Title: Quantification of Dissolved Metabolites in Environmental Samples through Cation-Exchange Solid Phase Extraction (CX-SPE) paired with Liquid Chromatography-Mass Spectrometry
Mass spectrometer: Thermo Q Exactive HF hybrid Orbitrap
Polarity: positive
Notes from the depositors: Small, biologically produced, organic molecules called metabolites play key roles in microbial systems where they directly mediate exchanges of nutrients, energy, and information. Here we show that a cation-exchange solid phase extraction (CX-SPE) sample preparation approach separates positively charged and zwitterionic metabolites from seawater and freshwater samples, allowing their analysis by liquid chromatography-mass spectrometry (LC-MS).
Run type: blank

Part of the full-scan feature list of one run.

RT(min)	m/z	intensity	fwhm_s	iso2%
0.04	97.102	7.8e4	4	-
0.04	159.138	7.7e4	4	-
0.04	199.180	5.3e4	4	-
0.04	229.073	4.9e4	4	-
0.04	85.102	4.4e4	4	-
0.04	137.132	3.9e4	4	-
0.05	111.117	5.2e4	4	-
0.05	199.170	2.2e4	4	-
0.10	116.071	9.4e4	6	-
0.10	122.060	8.2e4	6	-
0.10	172.153	7.6e4	7	-
0.10	75.996	7.0e4	23	-
0.10	170.096	6.1e4	10	-
0.10	90.055	5.6e4	4	-
0.12	144.138	9.3e4	11	-
0.12	128.071	6.3e4	7	-
0.15	256.133	9.6e4	6	-
0.15	297.192	3.1e4	12	-
0.16	442.275	5.4e4	59	-
0.16	398.265	3.1e4	16	-
0.16	226.108	2.4e4	10	-
0.18	398.125	5.6e4	35	-
0.18	371.229	2.7e4	26	-
0.18	391.190	2.4e4	87	-
0.20	60.082	5.7e4	29	-
0.20	134.097	3.4e4	42	-
0.20	209.129	2.4e4	88	-
0.20	77.993	2.2e4	11	-
0.20	149.060	1.9e4	7	-
0.20	394.234	1.9e4	6	-
0.21	108.081	4.2e4	28	-
0.21	323.057	3.9e4	87	-
0.21	449.338	3.3e4	86	-
0.21	304.248	2.4e4	20	-
0.21	144.102	2.3e4	33	-
0.21	217.107	2.3e4	7	-
0.21	409.105	2.1e4	38	-
0.21	254.064	2.0e4	20	-
0.21	240.142	1.9e4	16	-
0.23	282.030	7.4e4	85	-
